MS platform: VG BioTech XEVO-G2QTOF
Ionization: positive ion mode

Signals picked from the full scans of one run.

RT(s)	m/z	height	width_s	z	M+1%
217	110.021	2.6e2	4	-	-
217	191.145	1.2e2	3	-	-
218	141.960	2.1e2	3	-	-
218	322.149	1.5e2	2	-	-
218	199.990	1.4e2	1	-	-
218	183.102	1.7e2	3	-	-
218	127.077	1.2e2	3	-	-
218	571.182	3.5e2	4	-	-
218	934.232	2.4e2	1	-	-
218	401.158	2.2e2	2	-	-
218	308.094	1.4e2	4	-	-
218	391.080	1.9e2	2	-	-
219	223.133	1.5e2	3	-	-
219	110.019	2.3e2	1	-	-
219	373.074	1.9e2	5	-	-
219	233.093	1.7e2	4	-	-
219	535.191	1.5e2	1	-	-
219	449.105	2.5e2	3	-	-
219	935.253	1.7e2	1	-	-
219	455.139	1.4e2	5	-	-
219	210.151	3.8e2	4	-	-
219	157.998	1.4e2	2	-	-
220	534.672	3.1e2	4	-	-
220	130.962	2.4e2	4	-	-
220	443.300	2.3e2	4	-	-
221	154.990	1.9e2	7	-	-
221	322.144	1.7e2	3	-	-
222	207.136	3.5e2	4	-	-
222	130.968	3.4e2	3	-	-
222	181.123	1.5e2	3	-	-
222	178.055	2.0e2	5	-	-
222	183.137	1.2e2	8	-	-
223	113.963	1.7e2	8	-	-
223	225.143	1.5e2	2	-	-
224	391.079	2.4e2	3	-	-
224	919.242	3.4e2	3	-	-
224	528.118	1.7e2	2	-	-
224	373.069	2.9e2	3	-	-
224	171.989	1.2e2	4	-	-
225	191.141	1.6e2	3	-	-
226	932.222	3.2e2	4	-	-
226	425.163	2.1e2	3	-	-
226	534.671	1.7e2	1	2	80
226	355.104	1.7e2	4	-	-
226	137.095	2.8e2	5	-	-
227	141.959	1.9e2	7	-	-
227	189.130	2.0e2	2	-	-
227	164.046	2.0e2	5	-	-
227	230.057	1.7e2	4	-	-
228	433.136	2.5e2	5	-	-
228	378.058	1.5e2	3	-	-
230	186.957	3.3e2	11	-	-
230	209.150	2.0e2	4	-	-
230	534.678	2.0e2	4	-	-
230	157.999	1.7e2	7	-	-
230	322.152	1.6e2	5	-	-
230	563.685	1.3e2	6	-	-
230	112.018	1.7e2	5	-	-
230	189.125	1.5e2	2	-	-
230	113.963	1.2e2	5	-	-
230	622.271	2.3e2	3	-	-
230	283.062	2.2e2	5	-	-
230	153.127	1.6e2	11	-	-
231	917.244	1.7e2	2	-	-
231	141.091	1.5e2	7	-	-
231	183.100	1.5e2	4	-	-
231	573.280	2.5e2	3	-	-
231	186.955	2.3e2	9	-	-
231	425.151	2.0e2	8	-	-
231	607.165	1.5e2	2	-	-
231	135.117	1.3e2	8	-	-
231	285.136	2.9e2	3	-	-
231	533.260	2.2e2	3	-	-
231	171.995	2.1e2	8	-	-
231	325.068	2.0e2	3	-	-
231	425.166	2.0e2	3	-	-
232	572.264	3.3e2	3	-	-
232	365.136	3.1e2	3	-	-
232	285.129	2.9e2	3	-	-
232	355.108	1.9e2	8	-	-
232	371.210	1.4e2	3	-	-
232	167.108	1.3e2	1	-	-
232	225.169	2.6e2	2	-	-
232	484.134	2.2e2	2	-	-
232	387.200	2.0e2	3	-	-
232	182.983	1.8e2	7	-	-
232	202.952	1.5e2	2	-	-
232	425.157	2.8e2	2	-	-
233	226.158	2.0e2	1	-	-
233	573.270	1.4e2	3	-	-
233	371.144	1.1e2	2	-	-
233	184.988	1.9e2	2	-	-
233	181.123	1.7e2	5	-	-
233	130.047	1.1e2	2	-	-
233	189.129	2.3e2	3	-	-
233	633.232	1.3e2	2	-	-
233	650.232	2.0e2	2	-	-
234	123.080	2.0e2	3	-	-
234	163.110	1.3e2	2	-	-
234	369.123	2.4e2	2	-	-
